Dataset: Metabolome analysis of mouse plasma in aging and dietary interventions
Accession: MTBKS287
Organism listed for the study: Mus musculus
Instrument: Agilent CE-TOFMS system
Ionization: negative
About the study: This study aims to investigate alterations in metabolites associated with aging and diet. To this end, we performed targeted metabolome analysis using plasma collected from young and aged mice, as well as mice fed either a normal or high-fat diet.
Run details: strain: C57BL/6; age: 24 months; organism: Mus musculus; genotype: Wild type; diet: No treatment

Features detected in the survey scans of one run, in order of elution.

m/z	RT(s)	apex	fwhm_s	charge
60.320	498	5.0e3	4	-
106.021	498	1.6e3	39	-
91.038	499	2.7e3	3	-
124.036	499	2.4e3	39	-
73.032	499	1.4e3	5	-
58.972	501	4.3e3	7	-
60.166	503	6.9e3	5	-
152.064	503	1.8e3	33	-
94.016	505	4.5e3	86	-
120.613	505	3.1e3	7	-
60.727	506	2.9e3	5	-
61.090	507	2.9e3	12	-
121.252	507	2.0e3	9	-
118.223	507	2.0e3	9	-
121.425	507	1.7e3	7	-
92.162	507	8.9e3	19	-
118.520	508	1.7e3	5	-
58.785	509	4.2e3	7	-
118.641	509	1.7e3	10	-
194.984	509	1.6e3	7	-
77.023	510	1.9e3	15	-
118.489	510	1.8e3	6	-
106.021	510	1.8e3	15	-
120.894	511	2.3e3	4	-
60.509	511	3.9e3	4	-
80.976	511	3.0e3	79	-
72.996	512	1.7e3	8	-
58.892	513	3.9e3	5	-
655.990	513	1.6e3	43	-
60.116	514	8.7e3	5	-
120.689	514	3.0e3	10	-
118.160	514	1.9e3	7	-
118.927	514	1.8e3	7	-
92.291	515	3.2e3	5	-
128.999	515	2.2e3	31	-
61.390	515	1.8e3	6	-
58.825	515	4.0e3	7	-
60.808	515	2.9e3	3	-
60.836	515	2.8e3	7	-
120.173	516	6.6e3	6	-
61.272	516	2.1e3	9	-
121.445	516	1.9e3	5	-
72.992	516	1.7e3	4	-
120.843	517	2.5e3	9	-
121.355	517	1.8e3	5	-
61.774	517	1.5e3	4	-
60.166	518	6.6e3	11	-
60.582	518	3.5e3	5	-
134.047	518	1.9e3	9	-
61.710	519	1.5e3	5	-
118.895	519	1.4e3	11	-
121.317	520	1.8e3	7	-
194.989	520	1.5e3	13	-
124.036	521	2.2e3	14	-
119.834	521	7.7e3	10	-
60.618	521	3.3e3	6	-
92.414	521	2.4e3	7	-
118.615	521	1.7e3	6	-
58.811	522	4.2e3	6	-
118.869	522	1.4e3	6	-
60.121	523	8.2e3	8	-
58.510	523	2.4e3	7	-
61.445	523	1.9e3	5	-
58.860	524	3.9e3	4	-
121.407	524	1.7e3	8	-
61.090	525	2.9e3	5	-
58.820	525	4.1e3	7	-
61.136	525	2.3e3	4	-
60.650	526	3.2e3	9	-
118.812	526	1.5e3	5	-
59.823	527	9.3e3	6	-
120.242	527	5.3e3	7	-
121.348	528	1.9e3	5	-
92.269	529	3.5e3	3	-
92.314	529	3.2e3	5	-
60.392	529	4.6e3	6	-
74.939	531	9.5e3	2	-
69.966	531	5.5e3	35	-
98.968	531	5.4e3	92	-
82.972	531	1.7e3	8	-
60.288	531	5.7e3	5	-
60.908	531	2.6e3	4	-
62.231	531	1.5e3	6	-
59.918	532	8.2e3	4	-
119.936	532	6.9e3	7	-
118.672	532	1.8e3	6	-
58.811	533	4.2e3	6	-
58.776	533	4.2e3	5	-
120.478	533	3.9e3	8	-
60.663	533	3.5e3	5	-
61.545	533	1.8e3	7	-
121.554	533	1.6e3	3	-
121.663	533	1.5e3	4	-
137.047	533	1.8e3	19	-
120.383	534	4.5e3	4	-
124.036	534	2.4e3	14	-
152.064	534	1.7e3	13	-
58.972	535	4.4e3	6	-
118.350	535	2.0e3	6	-
152.059	535	1.8e3	5	-
119.962	535	6.2e3	7	-
120.645	535	3.3e3	5	-
106.021	535	1.9e3	17	-
150.048	535	1.6e3	16	-
66.000	535	1.4e3	24	-
60.184	536	6.8e3	5	-
61.090	536	2.9e3	7	-
121.176	536	2.4e3	10	-
61.172	536	2.4e3	5	-
110.973	537	5.6e3	8	-
61.304	537	2.1e3	4	-
208.945	537	1.7e3	5	-
59.815	537	9.6e3	5	-
59.914	537	8.1e3	5	-
61.381	537	2.0e3	6	-
60.166	538	6.6e3	5	-
122.086	538	1.5e3	3	-
124.952	539	3.5e3	3	-
121.535	539	1.6e3	4	-
98.959	540	6.9e3	6	-
79.956	540	2.9e3	6	-
120.740	541	2.9e3	3	-
118.933	541	1.8e3	9	-
59.895	542	8.3e3	7	-
152.059	542	1.9e3	3	-
61.454	542	1.9e3	6	-
120.173	543	7.2e3	7	-
92.291	543	3.2e3	3	-
60.727	543	3.1e3	5	-
61.258	543	2.1e3	7	-
120.792	543	2.9e3	5	-
92.386	543	2.5e3	5	-
120.363	545	4.9e3	11	-
61.787	545	1.5e3	4	-
60.536	546	3.8e3	6	-
61.190	546	2.3e3	6	-
118.312	548	1.9e3	6	-
118.565	548	1.8e3	5	-
118.666	548	1.7e3	4	-
118.825	548	1.6e3	9	-
121.676	549	1.5e3	5	-
194.984	549	2.8e3	16	-
137.047	549	2.1e3	66	-
294.982	549	1.8e3	23	-
92.191	550	4.7e3	10	-
60.636	550	3.4e3	7	-
61.231	550	2.2e3	9	-
152.064	550	2.0e3	8	-
118.400	550	1.9e3	8	-
121.547	550	1.6e3	7	-
150.044	550	1.5e3	5	-
61.847	550	1.4e3	4	-
59.914	551	8.2e3	6	-
60.414	551	4.6e3	6	-
92.616	551	1.5e3	8	-
72.995	551	1.4e3	16	-
61.609	552	1.7e3	3	-
60.292	552	5.5e3	9	-
92.162	552	5.5e3	7	-
682.025	552	1.5e3	14	-
58.892	553	4.1e3	5	-
120.242	554	5.6e3	5	-
60.727	554	3.2e3	4	-
144.996	554	2.3e3	39	-
61.875	554	1.5e3	5	-
121.868	554	1.4e3	4	-
122.037	556	2.6e3	6	-
122.041	556	2.6e3	6	-
164.055	556	1.7e3	87	-
120.185	558	7.1e3	7	-
118.192	558	1.9e3	6	-
118.261	558	1.8e3	4	-
119.911	559	6.7e3	5	-
92.313	559	3.3e3	6	-
61.742	559	1.5e3	7	-
61.619	560	1.6e3	5	-
60.184	560	7.1e3	15	-
60.319	560	5.3e3	12	-
58.874	560	4.2e3	5	-
94.990	560	3.0e3	78	-
121.727	560	1.5e3	8	-
194.988	561	2.4e3	10	-
144.991	561	2.3e3	7	-
60.401	562	4.6e3	6	-
62.076	562	1.5e3	7	-
92.291	562	3.3e3	9	-
120.549	563	3.6e3	8	-
120.971	563	2.2e3	6	-
118.831	563	1.7e3	15	-
60.347	564	4.9e3	7	-
62.031	564	2.7e3	7	-
77.023	564	1.4e3	10	-
134.044	565	2.9e3	186	-
96.974	566	3.3e3	58	-
118.407	566	1.9e3	11	-
121.811	566	1.5e3	6	-
59.950	566	7.5e3	6	-
60.166	568	7.2e3	14	-
121.239	568	2.4e3	4	-
61.436	568	1.9e3	4	-
